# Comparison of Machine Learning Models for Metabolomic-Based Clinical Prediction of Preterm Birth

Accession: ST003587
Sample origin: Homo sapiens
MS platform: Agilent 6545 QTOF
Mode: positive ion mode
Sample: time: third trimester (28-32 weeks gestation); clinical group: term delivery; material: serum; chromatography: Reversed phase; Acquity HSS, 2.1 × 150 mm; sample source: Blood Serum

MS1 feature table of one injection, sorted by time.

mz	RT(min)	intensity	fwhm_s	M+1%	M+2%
187.096	3.74	1.8e3	6	-	-
151.076	3.74	1.6e3	3	-	-
205.106	3.74	1.5e3	4	-	-
133.538	3.74	1.5e3	7	-	-
193.094	3.74	3.9e3	3	10	-
240.120	3.74	2.5e3	4	-	-
200.089	3.74	1.4e3	3	-	-
273.130	3.74	1.0e3	5	-	-
142.544	3.74	7.5e2	3	-	-
243.054	3.75	1.1e3	6	-	-
167.106	3.75	9.7e2	10	-	-
653.361	3.75	2.1e3	4	38	-
352.221	3.75	8.7e2	4	-	-
206.116	3.75	7.4e2	4	-	-
249.156	3.76	3.5e3	3	15	-
159.112	3.76	4.7e3	3	10	-
245.099	3.76	4.4e3	5	-	-
239.138	3.76	2.2e3	4	-	-
330.177	3.76	1.7e3	3	25	-
129.102	3.76	1.3e3	4	-	-
122.053	3.77	1.4e3	9	-	-
154.086	3.77	8.1e2	4	-	-
233.126	3.78	5.0e3	3	13	-
180.099	3.78	4.7e3	4	-	-
314.179	3.78	8.2e2	3	-	-
155.106	3.78	3.0e3	3	-	-
359.166	3.78	1.8e3	4	-	-
343.030	3.78	9.6e2	3	-	-
257.045	3.79	1.1e3	3	-	-
211.143	3.79	7.6e2	3	-	-
617.314	3.79	1.1e3	4	-	-
269.135	3.79	7.4e2	9	-	-
545.292	3.80	4.4e3	6	23	-
448.240	3.80	1.0e3	9	30	-
430.230	3.80	4.4e3	12	-	-
171.112	3.80	2.7e3	4	15	-
464.235	3.80	1.5e3	3	53	-
125.107	3.80	1.1e3	3	-	-
556.308	3.80	1.1e3	7	34	-
165.091	3.81	3.3e3	3	-	-
239.088	3.81	2.2e3	9	13	-
144.102	3.81	1.8e3	4	-	-
283.114	3.81	1.5e3	22	-	-
315.147	3.81	1.7e3	4	56	-
589.318	3.81	1.6e3	20	32	-
197.078	3.82	5.0e3	6	10	-
267.120	3.82	2.5e3	8	-	-
178.083	3.82	2.1e3	3	-	-
160.169	3.82	1.2e3	3	-	-
156.102	3.82	8.6e2	9	-	-
229.104	3.83	4.0e3	4	-	-
102.091	3.83	2.4e3	3	-	-
271.114	3.83	3.1e3	11	-	-
139.075	3.83	1.6e3	4	-	-
295.128	3.83	8.1e2	5	-	-
528.285	3.84	4.7e3	10	-	-
246.169	3.84	3.0e3	4	15	-
483.256	3.84	2.0e3	13	-	-
174.112	3.84	8.6e2	6	-	-
152.107	3.84	8.4e2	4	-	-
113.025	3.84	7.5e2	7	-	-
243.083	3.84	1.8e3	6	-	-
505.300	3.84	1.4e3	11	30	-
111.080	3.84	9.2e2	5	-	-
291.131	3.84	8.3e2	5	-	-
247.144	3.85	4.6e3	3	14	-
269.126	3.85	3.6e3	3	-	-
181.084	3.85	3.4e3	9	-	-
97.065	3.85	1.2e3	4	-	-
225.073	3.85	3.9e3	12	-	-
188.070	3.85	1.2e3	4	-	-
270.130	3.86	2.1e3	3	-	-
123.091	3.86	1.1e3	2	-	-
484.269	3.86	9.6e2	3	38	-
237.109	3.86	9.1e2	5	-	-
215.088	3.86	3.4e3	3	-	-
529.290	3.86	8.4e2	13	-	-
185.115	3.87	2.0e3	3	-	-
153.090	3.87	8.6e2	6	-	-
285.129	3.88	2.2e3	6	-	-
294.132	3.88	1.4e3	5	-	-
171.101	3.88	7.8e2	3	-	-
287.109	3.88	7.6e2	5	-	-
307.128	3.88	1.6e3	9	-	-
142.976	3.88	9.6e2	70	-	-
256.153	3.89	1.0e3	4	-	-
253.155	3.89	3.8e3	3	12	-
196.095	3.89	3.2e3	3	-	-
138.091	3.89	1.8e3	3	-	-
257.134	3.89	1.1e3	10	-	-
250.083	3.89	1.0e3	5	-	-
191.044	3.89	9.5e2	2	-	-
193.046	3.90	3.1e3	4	10	-
236.115	3.90	1.5e3	6	-	-
308.109	3.90	7.8e2	3	-	-
233.126	3.90	2.8e3	4	-	-
171.065	3.90	2.0e3	4	-	-
179.127	3.91	3.0e3	3	11	-
330.177	3.91	1.6e3	3	-	-
107.072	3.91	1.1e3	3	-	-
106.065	3.91	7.4e2	3	-	-
171.112	3.92	4.7e3	4	10	-
243.119	3.92	4.1e3	9	-	-
199.057	3.92	2.8e3	3	-	-
144.102	3.92	2.5e3	4	-	-
225.159	3.92	1.0e3	5	-	-
105.070	3.92	1.0e3	4	-	-
404.214	3.92	2.4e3	8	-	-
359.166	3.92	1.9e3	7	-	-
208.094	3.92	1.3e3	3	-	-
650.312	3.92	8.5e2	3	-	-
125.059	3.93	4.8e3	3	-	-
374.203	3.93	3.6e3	3	18	-
88.039	3.93	8.7e2	3	-	-
191.029	3.94	2.5e3	4	-	-
147.040	3.94	1.9e3	3	-	-
125.107	3.94	1.3e3	4	-	-
101.059	3.94	8.1e2	4	-	-
195.063	3.94	2.3e3	8	-	-
194.117	3.94	2.1e3	5	19	-
182.115	3.95	5.4e3	3	-	-
123.080	3.95	4.8e3	3	-	-
176.068	3.95	1.8e3	3	-	-
327.200	3.95	1.8e3	3	-	-
121.534	3.95	9.4e2	3	-	-
101.020	3.95	5.0e3	3	-	-
105.033	3.95	3.4e3	3	10	-
206.012	3.95	2.7e3	3	-	-
80.507	3.95	2.1e3	3	-	-
247.078	3.95	1.5e3	4	-	-
255.170	3.95	1.3e3	3	-	-
256.117	3.95	1.1e3	5	-	-
163.038	3.96	2.0e3	4	-	-
124.076	3.96	1.3e3	4	-	-
303.132	3.96	1.1e3	4	-	-
192.063	3.96	3.4e3	3	-	-
170.081	3.96	1.7e3	3	-	-
77.038	3.96	9.3e2	4	-	-
291.167	3.97	3.9e3	3	16	-
216.073	3.97	1.6e3	3	-	-
211.057	3.97	1.4e3	5	-	-
218.138	3.98	2.1e3	4	-	-
183.062	3.98	1.4e3	4	-	-
188.068	3.98	1.0e3	4	-	-
165.091	3.98	9.8e2	7	-	-
499.250	3.98	7.6e2	4	-	-
217.097	3.99	4.8e3	3	13	-
515.282	3.99	3.2e3	8	24	-
144.081	3.99	2.5e3	3	15	-
265.104	3.99	7.7e2	9	-	-
158.048	4.00	2.3e3	3	18	-
137.534	4.00	1.8e3	3	-	-
388.219	4.00	1.8e3	3	24	-
151.073	4.00	1.2e3	3	-	-
559.308	4.00	1.1e3	15	-	-
654.345	4.00	1.1e3	7	33	-
189.013	4.00	2.3e3	3	-	-
269.135	4.00	1.2e3	15	-	-
204.159	4.00	8.7e2	6	-	-
764.429	4.01	9.3e2	6	-	-
290.158	4.01	8.4e2	4	-	-
179.067	4.02	3.6e3	4	13	-
198.110	4.02	9.6e2	6	-	-
307.161	4.02	8.3e2	4	-	-
175.034	4.02	4.8e3	6	-	-
386.203	4.02	1.4e3	13	-	-
728.382	4.02	9.7e2	6	44	-
358.205	4.02	9.4e2	4	-	-
158.117	4.02	8.5e2	7	-	-
223.153	4.03	1.3e3	3	-	-
667.376	4.03	9.2e2	8	-	-
255.120	4.04	4.0e3	9	-	-
700.386	4.04	1.7e3	13	36	-
536.269	4.04	9.1e2	3	30	-
303.139	4.05	1.4e3	3	-	-
251.088	4.05	8.3e2	4	-	-
104.070	4.05	8.1e2	3	-	-
656.361	4.05	4.7e3	10	30	7
189.050	4.05	2.2e3	3	-	-
213.073	4.05	1.3e3	3	-	-
616.368	4.05	8.8e2	13	-	-
183.034	4.06	7.6e2	3	-	-
218.075	4.06	1.9e3	4	-	-
524.282	4.06	1.5e3	8	-	-
165.048	4.07	2.3e3	4	-	-
155.106	4.07	1.3e3	5	-	-
170.164	4.07	1.1e3	3	-	-
463.289	4.07	8.6e2	3	-	-
97.065	4.07	1.4e3	8	-	-
95.085	4.07	1.2e3	10	-	-
211.057	4.09	2.0e3	3	-	-
191.128	4.09	7.5e2	5	-	-
366.237	4.09	3.2e3	3	-	-
100.075	4.09	3.0e3	10	-	-
235.070	4.09	1.3e3	4	-	-
297.129	4.09	7.5e2	16	-	-
541.298	4.10	3.7e3	18	-	-
640.359	4.10	1.2e3	14	-	-
169.085	4.10	1.1e3	6	-	-
275.079	4.10	1.0e3	5	-	-
449.243	4.10	8.3e2	8	46	-
219.098	4.10	8.2e2	4	-	-
185.078	4.11	4.4e3	7	8	-
314.216	4.11	1.1e3	4	-	-
317.206	4.11	5.4e3	3	13	-
289.124	4.11	4.5e3	3	15	-
441.245	4.11	1.3e3	7	-	-
542.299	4.12	1.1e3	19	31	-
205.044	4.12	7.5e2	3	-	-
161.560	4.12	1.0e3	3	-	-
289.152	4.12	8.6e2	20	-	-
264.124	4.13	4.7e3	3	-	-
127.056	4.13	2.0e3	3	-	-
260.165	4.13	1.7e3	3	-	-
227.125	4.13	1.0e3	6	-	-
243.138	4.13	7.6e2	4	-	-
177.050	4.13	7.6e2	4	-	-
121.101	4.13	7.5e2	3	-	-
594.324	4.13	1.5e3	14	-	-
203.138	4.13	1.3e3	3	-	-
95.049	4.14	2.3e3	4	-	-
243.083	4.14	1.5e3	4	-	-
153.090	4.14	1.3e3	6	-	-
186.068	4.14	1.1e3	4	-	-
389.255	4.15	1.5e3	1	-	-
177.100	4.15	1.0e3	3	-	-
254.136	4.15	8.2e2	4	-	-
163.073	4.15	5.4e3	3	11	-
141.091	4.15	2.0e3	3	-	-
371.226	4.15	9.6e2	3	-	-
263.138	4.15	7.4e2	4	-	-
205.084	4.16	1.6e3	3	-	-
344.193	4.17	3.5e3	8	21	-
189.050	4.17	2.3e3	3	-	-
221.128	4.17	1.7e3	3	-	-
255.083	4.17	8.8e2	6	-	-
509.271	4.17	8.7e2	16	-	-
185.128	4.17	8.6e2	4	-	-
207.109	4.18	3.7e3	3	-	-
257.098	4.18	2.6e3	3	15	-
160.133	4.18	1.6e3	3	-	-
152.036	4.18	1.3e3	3	-	-
253.150	4.18	7.6e2	5	-	-
263.052	4.18	3.3e3	3	12	-
213.073	4.18	3.2e3	3	-	-
372.497	4.18	1.7e3	3	49	-
550.259	4.18	1.1e3	3	67	-
149.023	4.18	1.1e3	4	-	-
114.128	4.19	7.4e2	3	-	-
105.033	4.20	9.6e2	3	-	-
223.059	4.20	8.3e2	3	-	-
333.150	4.20	4.9e3	3	13	-
197.115	4.20	3.2e3	5	10	-
123.092	4.20	1.1e3	13	-	-
218.063	4.20	1.0e3	3	-	-
180.065	4.21	8.1e2	3	-	-
137.071	4.21	7.5e2	3	-	-
193.143	4.21	3.6e3	6	12	-
291.167	4.21	1.2e3	10	-	-
222.148	4.21	1.1e3	3	-	-
407.187	4.22	3.6e3	3	15	-
402.862	4.22	1.2e3	3	67	-
301.094	4.22	9.6e2	3	-	-
415.511	4.23	2.7e3	3	58	-
614.780	4.23	2.4e3	3	77	-
235.094	4.23	2.3e3	7	15	-
148.562	4.23	1.5e3	3	-	-
622.762	4.23	9.9e2	3	71	-
778.444	4.23	8.0e2	11	-	-
123.080	4.23	3.0e3	4	14	-
521.748	4.23	1.5e3	4	64	-
311.885	4.23	1.4e3	3	26	-
312.137	4.23	8.8e2	4	-	-
765.420	4.23	8.0e2	25	-	-
402.234	4.24	4.6e3	4	20	-
287.145	4.24	2.4e3	4	14	-
353.490	4.24	2.1e3	3	49	-
529.730	4.24	7.4e2	3	49	-
116.550	4.24	7.4e2	5	-	-
626.350	4.25	2.3e3	20	39	-
811.455	4.25	2.0e3	11	40	-
670.376	4.25	1.5e3	12	-	-
635.350	4.25	1.4e3	7	62	-
686.806	4.25	1.2e3	3	72	-
116.049	4.25	5.2e3	6	-	-
705.392	4.25	1.3e3	13	49	-
434.518	4.25	8.6e2	3	83	-
652.366	4.26	3.8e3	14	-	-
463.528	4.26	1.2e3	4	78	-
450.880	4.26	8.1e2	3	86	-
235.067	4.26	7.9e2	5	-	-
253.140	4.26	1.3e3	4	-	-
643.291	4.26	9.6e2	3	63	-
347.898	4.26	9.3e2	4	-	-
207.062	4.27	1.4e3	7	-	-
504.777	4.27	8.3e2	7	-	-
175.073	4.27	1.3e3	4	-	-
223.144	4.28	4.7e3	4	13	-
653.367	4.28	1.5e3	16	-	-
153.067	4.28	9.2e2	8	-	-
267.179	4.28	1.6e3	6	16	-
319.170	4.28	1.2e3	5	-	-
351.131	4.28	8.8e2	7	-	-
208.094	4.29	1.2e3	4	-	-
227.089	4.29	3.9e3	4	11	-
177.051	4.29	2.0e3	4	-	-
273.130	4.29	1.8e3	3	15	-
194.115	4.29	1.5e3	7	-	-
169.086	4.30	2.9e3	5	-	-
151.075	4.30	7.7e2	4	-	-
552.313	4.31	1.4e3	5	-	-
254.174	4.31	1.0e3	2	-	-
234.109	4.31	2.7e3	3	13	-
271.114	4.31	1.8e3	4	-	-
737.418	4.31	1.8e3	18	-	-
358.242	4.31	1.2e3	4	-	-
109.064	4.31	8.2e2	5	-	-
202.180	4.32	9.4e2	4	-	-
134.060	4.32	7.5e2	3	-	-
781.444	4.32	1.2e3	12	-	-
139.075	4.32	7.8e2	13	-	-
211.094	4.33	5.0e3	5	12	-
175.034	4.33	5.0e3	5	7	-
254.135	4.33	1.8e3	4	-	-
400.219	4.33	1.1e3	13	-	-
560.311	4.33	9.5e2	12	-	-
878.497	4.33	3.5e3	10	42	-
501.871	4.33	1.5e3	3	58	-
441.737	4.33	1.1e3	10	-	-
489.222	4.33	9.8e2	4	75	-
386.203	4.34	1.1e3	4	-	-
229.142	4.34	7.9e2	4	-	-
214.105	4.34	3.7e3	3	-	-
197.078	4.34	3.7e3	4	11	-
257.135	4.34	2.7e3	5	-	-
211.132	4.34	2.1e3	4	-	-
744.320	4.34	1.0e3	3	75	-
179.067	4.35	1.1e3	6	-	-
376.656	4.35	1.1e3	3	-	-
95.049	4.35	9.0e2	3	-	-
419.756	4.35	8.3e2	11	48	-
763.434	4.36	2.9e3	14	43	-
273.094	4.36	8.7e2	3	-	-
301.124	4.36	8.3e2	4	-	-
450.742	4.36	7.6e2	9	-	-
154.086	4.36	3.2e3	3	10	-
114.091	4.36	2.3e3	4	-	-
189.050	4.36	1.2e3	3	-	-
136.075	4.36	9.3e2	6	-	-
166.123	4.37	2.0e3	3	-	-
120.055	4.37	1.7e3	4	-	-
816.459	4.37	8.1e2	13	-	-
213.110	4.38	5.7e3	4	-	-
451.213	4.39	2.6e3	3	18	-
209.078	4.39	4.2e3	5	10	-
237.068	4.39	1.0e3	3	-	-
150.091	4.39	8.8e2	4	-	-
235.070	4.40	2.9e3	3	-	-
377.176	4.40	2.3e3	4	24	-
506.778	4.40	8.8e2	13	-	-
528.289	4.41	7.9e2	15	-	-
284.146	4.41	2.4e3	3	16	-
267.170	4.42	9.7e2	3	-	-
402.234	4.42	5.5e3	3	18	-
497.272	4.42	2.8e3	18	-	-
183.101	4.42	2.8e3	4	12	-
516.758	4.43	9.8e2	4	57	-
671.380	4.43	8.0e2	14	-	-
347.159	4.43	1.6e3	3	23	-
506.276	4.43	1.5e3	12	20	-
263.115	4.43	1.3e3	3	38	-
252.066	4.43	1.1e3	4	-	-
394.167	4.43	9.6e2	3	43	-
989.564	4.44	1.2e3	15	-	-
230.084	4.44	1.0e3	3	-	-
303.165	4.44	9.0e2	13	-	-
663.381	4.44	7.8e2	10	-	-
746.418	4.44	8.1e2	10	48	-
255.119	4.45	2.0e3	7	-	-
497.773	4.45	1.4e3	12	48	-
275.136	4.46	5.8e3	3	15	-
212.118	4.46	4.6e3	3	-	-
171.100	4.46	1.6e3	4	-	-
253.152	4.46	8.8e2	2	-	-
971.555	4.46	3.8e3	13	49	-
258.131	4.46	2.9e3	6	-	-
476.305	4.47	5.4e3	3	-	-
477.305	4.47	3.0e3	9	26	-
486.279	4.47	8.1e2	13	42	-
455.261	4.47	3.5e3	5	26	-
257.099	4.47	2.4e3	5	15	-
285.130	4.47	2.3e3	3	15	-
209.115	4.47	1.5e3	6	-	-
475.290	4.47	8.6e2	11	-	-
513.302	4.48	4.2e3	13	24	-
874.502	4.48	1.7e3	15	-	-
185.128	4.48	1.2e3	3	-	-
561.811	4.48	1.5e3	13	-	-
583.824	4.48	8.6e2	13	-	-
407.224	4.49	4.6e3	3	16	-
